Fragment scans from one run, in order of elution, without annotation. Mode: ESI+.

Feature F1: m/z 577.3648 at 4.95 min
{"m_z": [133.085, 177.113, 166.090, 144.076, 221.135, 147.111, 120.077, 129.102, 243.133, 188.099, 201.121, 146.091, 213.086, 147.075, 175.119, 226.155, 244.090, 155.094], "RelativeIntensity": [100, 61, 57, 52, 40, 38, 37, 36, 34, 31, 30, 29, 29, 28, 28, 26, 25, 25]}

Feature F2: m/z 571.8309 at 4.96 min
{"m_z": [133.085, 177.112, 144.077, 129.102, 188.103, 136.073, 110.071, 127.084, 221.143, 155.096, 131.077, 181.091, 147.077, 342.209, 212.108, 341.146, 156.076, 166.087], "RelativeIntensity": [100, 52, 33, 30, 24, 23, 22, 22, 21, 20, 18, 18, 18, 18, 18, 17, 17, 17]}

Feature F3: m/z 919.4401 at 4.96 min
{"m_z": [414.235, 129.100, 212.102, 216.097, 136.075, 155.080, 258.106, 415.236, 159.112, 110.070, 184.104, 226.158, 187.071, 120.080, 200.138, 919.444, 240.171, 316.112], "RelativeIntensity": [100, 62, 60, 44, 39, 39, 35, 35, 34, 32, 29, 28, 28, 28, 27, 26, 26, 25]}

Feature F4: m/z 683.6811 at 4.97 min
{"m_z": [120.080, 207.111, 187.069, 171.112, 446.270, 129.102, 175.115, 616.379, 235.106, 191.116, 219.114, 341.106, 185.127, 159.078, 110.070, 320.158, 187.101, 254.150], "RelativeIntensity": [100, 48, 41, 39, 36, 31, 29, 25, 24, 24, 21, 20, 18, 18, 18, 17, 15, 15]}

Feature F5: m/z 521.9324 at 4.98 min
{"m_z": [219.077, 173.127, 171.076, 129.101, 247.073, 201.068, 201.123, 104.052, 175.120, 174.058, 446.269, 289.159, 141.064, 242.187, 211.140, 146.061, 316.149, 316.093], "RelativeIntensity": [100, 58, 58, 55, 47, 35, 35, 29, 28, 24, 23, 22, 21, 15, 15, 14, 14, 13]}

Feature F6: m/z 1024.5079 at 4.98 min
{"m_z": [1024.505, 956.435, 544.197, 659.228, 772.307, 446.270, 787.438, 1005.546, 473.159, 858.476, 788.440, 358.134, 642.200, 433.164, 1016.000, 175.117, 755.281, 843.352], "RelativeIntensity": [100, 66, 64, 62, 60, 59, 59, 57, 54, 53, 52, 49, 44, 43, 40, 39, 37, 35]}

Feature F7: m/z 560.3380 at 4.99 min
{"m_z": [129.102, 159.089, 120.079, 156.074, 133.085, 110.071, 201.122, 240.104, 155.079, 130.083, 200.135, 157.136, 157.061, 173.090, 415.191, 136.066, 152.055, 303.104], "RelativeIntensity": [100, 61, 50, 48, 45, 42, 41, 35, 33, 29, 29, 26, 26, 26, 26, 24, 23, 23]}

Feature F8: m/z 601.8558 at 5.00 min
{"m_z": [133.085, 177.110, 144.076, 129.102, 159.088, 221.136, 120.080, 210.114, 265.166, 110.071, 188.102, 375.193, 157.128, 166.088, 124.080, 175.096, 244.091, 201.122], "RelativeIntensity": [100, 87, 72, 37, 32, 30, 25, 18, 16, 15, 14, 13, 13, 13, 13, 12, 12, 12]}

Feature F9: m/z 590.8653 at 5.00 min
{"m_z": [133.085, 177.111, 144.076, 124.081, 217.133, 102.068, 245.131, 120.080, 166.088, 180.100, 155.099, 129.101, 146.092, 201.124, 267.132, 187.111, 226.153, 265.164], "RelativeIntensity": [100, 50, 42, 32, 26, 23, 23, 21, 20, 18, 18, 16, 15, 14, 14, 13, 13, 12]}

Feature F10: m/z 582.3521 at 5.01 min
{"m_z": [133.084, 177.110, 129.100, 102.067, 120.081, 146.094, 124.079, 110.070, 201.121, 175.094, 134.089, 213.088, 198.121, 159.088, 229.119, 142.089, 112.084, 343.159], "RelativeIntensity": [100, 58, 58, 45, 39, 39, 39, 32, 29, 24, 24, 23, 20, 19, 19, 18, 17, 17]}

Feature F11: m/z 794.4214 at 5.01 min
{"m_z": [129.102, 412.215, 430.227, 229.116, 159.076, 131.079, 359.194, 258.143, 543.311, 245.076, 183.111, 341.181, 136.073, 247.125, 201.121, 313.150, 217.083, 169.130], "RelativeIntensity": [100, 92, 74, 65, 64, 60, 59, 57, 54, 54, 53, 52, 50, 45, 44, 44, 43, 42]}

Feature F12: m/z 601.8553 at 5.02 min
{"m_z": [129.100, 177.112, 133.084, 120.079, 166.088, 159.091, 110.069, 173.127, 136.076, 201.122, 144.076, 175.116, 188.102, 235.108, 102.064, 197.125, 215.134, 124.080], "RelativeIntensity": [100, 97, 96, 70, 69, 64, 55, 48, 42, 33, 32, 31, 30, 30, 29, 28, 28, 27]}

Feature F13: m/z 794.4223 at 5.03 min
{"m_z": [120.080, 229.115, 159.074, 136.073, 129.101, 412.216, 201.123, 159.093, 245.075, 258.141, 110.069, 226.117, 215.136, 183.147, 187.107, 185.091, 227.105, 183.113], "RelativeIntensity": [100, 84, 77, 70, 70, 62, 62, 60, 60, 52, 52, 51, 50, 47, 46, 46, 44, 44]}

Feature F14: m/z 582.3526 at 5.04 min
{"m_z": [129.102, 133.084, 173.091, 120.079, 177.112, 181.095, 200.137, 248.155, 226.152, 558.024, 175.119, 564.276, 213.085, 187.104, 244.132, 102.064, 325.184, 197.128], "RelativeIntensity": [100, 95, 70, 67, 57, 41, 38, 33, 32, 31, 28, 28, 28, 27, 27, 26, 26, 25]}

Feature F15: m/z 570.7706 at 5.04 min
{"m_z": [237.122, 129.102, 110.071, 235.112, 120.080, 136.075, 201.123, 285.137, 238.123, 169.096, 185.092, 187.142, 173.125, 207.110, 497.219, 166.057, 226.121, 208.118], "RelativeIntensity": [100, 72, 58, 54, 44, 42, 40, 40, 39, 38, 36, 32, 31, 31, 30, 29, 29, 28]}

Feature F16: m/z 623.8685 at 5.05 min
{"m_z": [622.029, 540.004, 477.987, 558.014, 475.993, 393.968, 455.985], "RelativeIntensity": [100, 11, 5, 4, 3, 3, 3]}

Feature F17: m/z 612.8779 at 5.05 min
{"m_z": [133.085, 177.112, 120.080, 221.139, 124.080, 155.098, 144.076, 201.120, 146.091, 129.101, 102.066, 134.088, 166.088, 188.102, 131.070, 135.096, 187.104, 186.121], "RelativeIntensity": [100, 55, 25, 19, 18, 17, 16, 14, 13, 12, 12, 11, 10, 7, 7, 6, 6, 6]}

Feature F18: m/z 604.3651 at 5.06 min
{"m_z": [133.085, 177.111, 124.081, 146.092, 129.101, 221.137, 102.067, 120.079, 199.122, 213.087, 187.106, 251.150, 155.099, 110.069, 226.156, 131.068, 162.090, 189.087], "RelativeIntensity": [100, 42, 25, 23, 21, 21, 20, 13, 13, 12, 12, 11, 10, 10, 9, 8, 8, 8]}

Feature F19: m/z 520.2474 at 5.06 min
{"m_z": [237.122, 136.075, 235.117, 110.070, 207.122, 192.100, 166.059, 285.132, 257.139, 238.123, 382.185, 120.080, 400.160, 193.097, 265.116, 283.143, 174.090, 364.175], "RelativeIntensity": [100, 46, 43, 29, 22, 20, 17, 16, 16, 15, 14, 13, 13, 11, 10, 8, 8, 7]}

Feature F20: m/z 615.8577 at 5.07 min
{"m_z": [133.085, 144.075, 177.110, 166.089, 201.122, 129.100, 188.104, 221.138, 134.088, 185.088, 110.071, 120.082, 284.138, 199.091, 229.119, 146.091, 131.069, 159.088], "RelativeIntensity": [100, 91, 46, 43, 38, 36, 32, 28, 26, 25, 24, 24, 22, 21, 21, 20, 19, 19]}

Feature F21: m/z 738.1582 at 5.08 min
{"m_z": [237.139, 203.142, 350.223, 132.104, 187.076, 129.103, 166.064, 209.144, 244.097, 102.057, 110.073, 159.094, 451.272, 220.112, 186.128, 201.089, 227.105, 245.086], "RelativeIntensity": [100, 47, 46, 46, 42, 41, 33, 31, 30, 28, 25, 23, 23, 21, 18, 15, 15, 15]}

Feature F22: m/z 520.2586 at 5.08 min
{"m_z": [237.127, 235.123, 120.082, 136.077, 110.074, 238.130, 192.106, 166.064, 285.139, 257.147, 207.128, 193.103, 382.195, 400.170, 129.106, 101.072, 286.146, 162.105], "RelativeIntensity": [100, 45, 30, 29, 16, 16, 14, 14, 13, 13, 12, 11, 11, 9, 9, 9, 8, 8]}

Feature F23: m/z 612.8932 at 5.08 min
{"m_z": [133.088, 129.106, 177.120, 120.081, 226.157, 201.128, 110.073, 102.068, 144.079, 240.178, 159.094, 221.141, 124.084, 155.081, 136.080, 417.259, 358.152, 159.117], "RelativeIntensity": [100, 59, 54, 41, 38, 36, 33, 33, 33, 27, 25, 25, 25, 24, 23, 23, 23, 22]}

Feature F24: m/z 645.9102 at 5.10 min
{"m_z": [133.091, 177.118, 144.082, 166.095, 221.145, 210.124, 188.111, 129.107, 136.080, 175.103, 155.106, 120.085, 124.084, 102.070, 243.128, 131.076, 298.160, 178.125], "RelativeIntensity": [100, 71, 63, 45, 35, 23, 23, 18, 18, 15, 14, 13, 13, 13, 12, 12, 10, 10]}

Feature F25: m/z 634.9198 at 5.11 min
{"m_z": [133.091, 177.119, 155.104, 129.107, 120.085, 144.082, 221.146, 124.085, 102.071, 166.097, 188.108, 175.104, 110.074, 134.094, 230.123, 187.078, 309.202, 331.182], "RelativeIntensity": [100, 68, 36, 35, 32, 27, 24, 22, 20, 20, 16, 12, 12, 10, 9, 9, 9, 9]}

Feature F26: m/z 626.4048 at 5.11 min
{"m_z": [623.057, 133.090, 624.063, 102.071, 177.118, 124.085, 129.106, 541.031, 146.098, 120.084, 155.106, 143.125, 110.075, 134.095, 542.031, 144.081, 229.128, 559.039], "RelativeIntensity": [100, 45, 29, 23, 18, 14, 13, 11, 11, 10, 8, 6, 5, 5, 5, 5, 4, 4]}

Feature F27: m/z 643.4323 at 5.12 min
{"m_z": [133.090, 177.119, 144.083, 166.097, 221.145, 120.086, 129.109, 226.162, 188.109, 155.103, 102.069, 201.130, 265.174, 177.146, 185.136, 243.157, 210.123, 225.130], "RelativeIntensity": [100, 76, 65, 45, 39, 27, 25, 24, 23, 23, 22, 20, 18, 15, 15, 14, 13, 13]}

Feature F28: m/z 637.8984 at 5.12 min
{"m_z": [133.091, 177.118, 144.081, 129.107, 120.084, 110.075, 188.108, 199.128, 102.070, 136.081, 201.131, 124.084, 222.153, 187.118, 134.096, 155.105, 113.066, 221.147], "RelativeIntensity": [100, 67, 48, 46, 39, 21, 20, 20, 19, 18, 17, 16, 16, 15, 14, 14, 13, 13]}

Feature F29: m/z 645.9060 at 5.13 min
{"m_z": [133.089, 177.118, 129.106, 124.086, 166.095, 144.081, 155.103, 221.141, 146.098, 120.084, 226.161, 102.069, 188.108, 136.082, 183.120, 201.129, 187.110, 199.112], "RelativeIntensity": [100, 52, 30, 21, 20, 20, 16, 16, 15, 15, 15, 14, 14, 14, 13, 11, 10, 9]}

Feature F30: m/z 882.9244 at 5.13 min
{"m_z": [572.239, 501.199, 388.111, 643.278, 473.203, 231.069, 573.241, 273.082, 756.368, 644.281, 389.114, 502.200, 811.336, 158.049, 696.303, 438.199, 250.129, 582.259], "RelativeIntensity": [100, 98, 81, 70, 50, 32, 24, 24, 23, 22, 22, 22, 21, 19, 19, 18, 18, 13]}

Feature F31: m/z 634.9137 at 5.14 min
{"m_z": [177.117, 110.075, 129.106, 133.090, 197.137, 201.129, 144.080, 120.084, 166.093, 212.112, 102.068, 187.114, 230.123, 173.092, 221.144, 155.110, 187.146, 223.160], "RelativeIntensity": [100, 78, 66, 57, 50, 47, 47, 41, 35, 32, 28, 28, 27, 26, 25, 24, 24, 23]}

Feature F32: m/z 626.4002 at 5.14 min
{"m_z": [623.053, 624.057, 129.107, 541.029, 133.089, 120.085, 542.026, 177.114, 155.087, 110.076, 367.186, 479.008, 102.069, 478.004, 622.049, 209.112, 240.140, 284.177], "RelativeIntensity": [100, 49, 15, 11, 10, 9, 7, 7, 6, 6, 6, 6, 6, 6, 6, 6, 5, 5]}

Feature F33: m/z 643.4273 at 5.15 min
{"m_z": [129.106, 177.118, 144.081, 133.091, 187.112, 221.145, 120.085, 129.068, 229.163, 147.117, 104.051, 187.153, 110.073, 251.163, 136.079, 143.127, 213.091, 226.165], "RelativeIntensity": [100, 77, 59, 58, 44, 38, 36, 35, 35, 34, 33, 32, 31, 31, 31, 30, 28, 28]}

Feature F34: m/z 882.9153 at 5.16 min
{"m_z": [572.233, 388.107, 501.194, 643.270, 473.197, 231.065, 273.078, 502.198, 573.236, 158.048, 756.356, 644.273, 811.325, 438.192, 696.294, 389.111, 582.250, 129.105], "RelativeIntensity": [100, 79, 73, 68, 53, 45, 38, 33, 30, 28, 23, 21, 21, 20, 20, 19, 19, 17]}

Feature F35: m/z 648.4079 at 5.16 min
{"m_z": [133.088, 177.116, 129.104, 124.082, 471.239, 102.069, 213.163, 155.102, 185.168, 227.107, 146.097, 120.084, 199.113, 110.073, 187.112, 158.092, 221.144, 186.127], "RelativeIntensity": [100, 64, 50, 43, 40, 40, 39, 32, 27, 23, 22, 22, 21, 20, 18, 17, 15, 14]}

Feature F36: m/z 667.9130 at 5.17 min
{"m_z": [133.089, 622.044, 144.079, 177.115, 166.093, 188.106, 221.143, 129.105, 201.126, 227.106, 102.069, 120.081, 155.101, 623.044, 130.067, 134.091, 210.121, 111.073], "RelativeIntensity": [100, 66, 55, 52, 26, 26, 23, 21, 17, 15, 14, 12, 10, 8, 8, 8, 7, 7]}

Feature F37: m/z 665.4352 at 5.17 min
{"m_z": [622.044, 133.088, 177.115, 144.080, 129.105, 120.081, 110.072, 102.068, 210.123, 221.143, 166.095, 623.047, 136.079, 183.116, 175.099, 213.094, 209.103, 188.106], "RelativeIntensity": [100, 83, 67, 38, 32, 28, 26, 22, 21, 20, 17, 15, 14, 14, 12, 12, 12, 12]}

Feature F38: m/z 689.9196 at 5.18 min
{"m_z": [133.088, 177.113, 144.078, 166.091, 188.104, 221.141, 129.105, 232.129, 120.081, 213.090, 175.099, 124.082, 201.123, 222.143, 210.119, 347.172, 155.097, 110.072], "RelativeIntensity": [100, 82, 67, 63, 31, 29, 27, 21, 18, 15, 15, 14, 14, 14, 14, 12, 11, 11]}

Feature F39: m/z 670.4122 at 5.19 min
{"m_z": [133.087, 177.114, 124.082, 102.068, 155.100, 129.104, 622.039, 168.108, 146.095, 110.072, 120.081, 201.126, 166.092, 144.077, 221.141, 244.092, 111.072, 229.119], "RelativeIntensity": [100, 60, 38, 29, 27, 26, 22, 21, 17, 17, 16, 13, 12, 11, 11, 11, 10, 10]}

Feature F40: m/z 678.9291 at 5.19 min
{"m_z": [133.087, 177.114, 221.141, 144.077, 155.100, 166.091, 124.081, 129.104, 199.128, 102.068, 110.073, 131.072, 146.096, 188.105, 120.081, 201.121, 309.192, 265.167], "RelativeIntensity": [100, 71, 32, 26, 25, 22, 16, 15, 15, 13, 13, 12, 12, 9, 9, 9, 8, 7]}

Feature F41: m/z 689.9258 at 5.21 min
{"m_z": [133.088, 177.116, 144.079, 166.092, 221.143, 188.106, 129.105, 120.082, 136.078, 124.082, 227.108, 110.073, 102.068, 210.122, 155.102, 131.072, 175.099, 178.116], "RelativeIntensity": [100, 71, 42, 37, 24, 20, 20, 18, 18, 18, 16, 12, 12, 12, 12, 11, 11, 11]}

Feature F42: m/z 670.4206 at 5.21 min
{"m_z": [133.088, 177.116, 102.069, 622.044, 129.102, 124.083, 110.073, 120.082, 136.079, 213.092, 203.143, 146.097, 173.129, 201.128, 159.097, 199.072, 178.119, 243.139], "RelativeIntensity": [100, 66, 43, 42, 41, 40, 34, 33, 28, 27, 24, 24, 20, 19, 18, 18, 18, 16]}

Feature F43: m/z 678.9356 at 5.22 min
{"m_z": [133.089, 177.115, 144.079, 120.083, 129.105, 136.078, 124.082, 102.069, 134.091, 155.099, 178.118, 221.144, 157.099, 166.093, 168.115, 226.160, 626.327, 235.117], "RelativeIntensity": [100, 80, 59, 49, 46, 41, 31, 28, 26, 24, 18, 17, 15, 15, 15, 15, 14, 14]}

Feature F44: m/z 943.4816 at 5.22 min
{"m_z": [318.172, 279.122, 461.231, 129.104, 260.110, 943.480, 199.111, 465.244, 251.128, 120.084, 626.314, 392.208, 201.127, 373.197, 104.057, 215.143, 462.238, 598.319], "RelativeIntensity": [100, 52, 35, 29, 28, 27, 26, 24, 21, 19, 19, 18, 17, 17, 17, 16, 15, 14]}

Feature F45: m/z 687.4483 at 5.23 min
{"m_z": [133.090, 177.115, 144.079, 129.104, 201.126, 166.093, 159.082, 136.078, 188.109, 217.087, 221.143, 169.097, 120.084, 197.128, 213.092, 343.201, 187.076, 243.152], "RelativeIntensity": [100, 88, 66, 57, 40, 36, 34, 33, 30, 30, 28, 27, 27, 26, 25, 23, 20, 20]}

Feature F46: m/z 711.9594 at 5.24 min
{"m_z": [129.109, 133.092, 260.119, 177.120, 187.152, 136.082, 144.083, 110.077, 215.149, 149.082, 186.132, 166.097, 373.207, 104.058, 120.087, 240.146, 102.061, 201.133], "RelativeIntensity": [100, 76, 57, 51, 46, 38, 38, 36, 30, 29, 28, 26, 24, 24, 23, 22, 19, 18]}

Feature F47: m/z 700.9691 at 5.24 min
{"m_z": [129.109, 260.119, 187.154, 136.082, 133.092, 177.121, 215.150, 110.076, 120.086, 149.081, 373.209, 604.416, 203.076, 668.942, 186.133, 304.129, 240.146, 300.135], "RelativeIntensity": [100, 75, 52, 50, 46, 32, 32, 31, 27, 27, 27, 25, 23, 23, 21, 20, 20, 19]}

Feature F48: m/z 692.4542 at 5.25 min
{"m_z": [133.092, 177.120, 129.108, 124.085, 120.087, 102.073, 155.107, 146.102, 136.081, 201.130, 110.076, 357.193, 166.095, 181.104, 143.126, 101.075, 131.076, 134.094], "RelativeIntensity": [100, 87, 52, 52, 43, 35, 33, 29, 26, 25, 20, 20, 16, 16, 15, 15, 15, 14]}

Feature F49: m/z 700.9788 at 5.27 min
{"m_z": [129.110, 260.122, 187.155, 136.084, 215.153, 110.078, 373.212, 149.083, 120.088, 300.137, 186.135, 244.108, 304.132, 286.121, 104.059, 102.061, 668.953, 604.424], "RelativeIntensity": [100, 64, 44, 42, 25, 23, 22, 21, 20, 18, 17, 16, 15, 15, 15, 15, 15, 15]}

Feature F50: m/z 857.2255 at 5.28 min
{"m_z": [260.122, 129.110, 373.214, 187.156, 149.083, 215.152, 300.137, 201.135, 120.088, 243.149, 136.083, 186.135, 725.975, 243.094, 104.059, 520.290, 344.200, 130.112], "RelativeIntensity": [100, 64, 40, 37, 31, 27, 26, 23, 23, 21, 20, 18, 17, 17, 16, 16, 16, 16]}

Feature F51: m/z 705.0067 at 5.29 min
{"m_z": [129.108, 260.118, 187.152, 136.082, 149.081, 186.132, 215.148, 120.086, 104.057, 110.076, 300.133, 668.939, 240.146, 102.060, 175.127, 373.208, 197.137, 201.132], "RelativeIntensity": [100, 53, 37, 32, 27, 22, 22, 21, 20, 18, 16, 16, 16, 15, 14, 14, 14, 13]}

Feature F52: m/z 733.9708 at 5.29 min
{"m_z": [133.092, 177.119, 144.084, 188.110, 166.097, 129.109, 120.085, 221.149, 210.126, 110.074, 155.103, 229.126, 199.136, 243.159, 136.081, 134.097, 265.175, 169.106], "RelativeIntensity": [100, 87, 49, 36, 34, 30, 29, 19, 17, 17, 12, 12, 11, 11, 11, 10, 10, 10]}

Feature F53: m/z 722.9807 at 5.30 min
{"m_z": [133.091, 129.108, 177.120, 120.086, 136.081, 240.146, 155.106, 110.076, 144.083, 240.108, 102.072, 146.099, 260.118, 104.057, 159.098, 201.135, 132.088, 166.095], "RelativeIntensity": [100, 83, 61, 41, 29, 27, 23, 20, 19, 19, 18, 16, 15, 15, 14, 14, 13, 12]}

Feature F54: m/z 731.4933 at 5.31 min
{"m_z": [133.091, 129.108, 177.118, 260.117, 144.084, 188.112, 166.098, 120.086, 110.077, 136.082, 265.181, 159.098, 201.097, 221.147, 217.094, 201.132, 102.064, 176.110], "RelativeIntensity": [100, 65, 63, 36, 35, 30, 28, 26, 25, 25, 23, 20, 19, 19, 18, 18, 17, 17]}

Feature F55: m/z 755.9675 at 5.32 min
{"m_z": [133.088, 177.116, 144.080, 166.093, 188.107, 221.144, 129.104, 136.078, 265.168, 232.133, 210.121, 124.082, 175.101, 155.101, 254.150, 102.069, 110.072, 146.096], "RelativeIntensity": [100, 77, 55, 39, 36, 30, 29, 18, 16, 16, 14, 13, 13, 13, 13, 12, 11, 10]}

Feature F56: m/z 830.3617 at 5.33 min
{"m_z": [129.105, 120.083, 240.102, 136.078, 159.094, 358.160, 110.073, 233.170, 155.084, 173.131, 129.068, 240.140, 186.127, 201.128, 257.204, 249.129, 130.065, 480.293], "RelativeIntensity": [100, 50, 31, 27, 25, 20, 16, 15, 13, 12, 11, 11, 11, 11, 10, 10, 10, 10]}

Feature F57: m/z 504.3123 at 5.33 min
{"m_z": [133.088, 177.116, 144.081, 102.069, 124.084, 221.141, 174.075, 152.063, 146.095, 374.116, 155.101, 166.091, 131.062, 277.102, 134.093, 178.121, 137.065, 481.271], "RelativeIntensity": [100, 77, 39, 28, 27, 24, 23, 21, 20, 19, 18, 15, 14, 12, 11, 10, 10, 9]}

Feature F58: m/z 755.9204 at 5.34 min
{"m_z": [133.080, 177.105, 166.084, 129.096, 144.071, 120.076, 188.094, 136.070, 221.128, 110.068, 124.074, 155.092, 175.086, 156.068, 213.078, 141.098, 185.086, 167.073], "RelativeIntensity": [100, 57, 44, 38, 34, 31, 29, 27, 25, 21, 17, 13, 12, 11, 11, 10, 10, 10]}

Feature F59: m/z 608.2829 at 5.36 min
{"m_z": [110.066, 156.070, 129.097, 467.203, 267.097, 457.152, 328.111, 596.247, 159.084, 173.122, 232.099, 120.074, 136.068, 597.246, 439.141, 215.131, 271.090, 231.088], "RelativeIntensity": [100, 86, 74, 54, 45, 42, 37, 32, 31, 29, 28, 26, 21, 20, 20, 19, 19, 19]}

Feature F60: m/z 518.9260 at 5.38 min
{"m_z": [133.072, 177.094, 102.057, 124.068, 144.064, 146.079, 221.117, 188.086, 166.074, 277.073, 463.202, 155.084, 199.104, 175.079, 152.047, 168.089, 111.059, 393.172], "RelativeIntensity": [100, 70, 37, 29, 22, 16, 15, 13, 12, 10, 10, 10, 10, 9, 9, 8, 8, 8]}

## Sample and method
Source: Homo sapiens
Mass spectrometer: maXis
Material: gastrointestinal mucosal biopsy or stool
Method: aqueous extract, maXis
Dataset: Human dataset
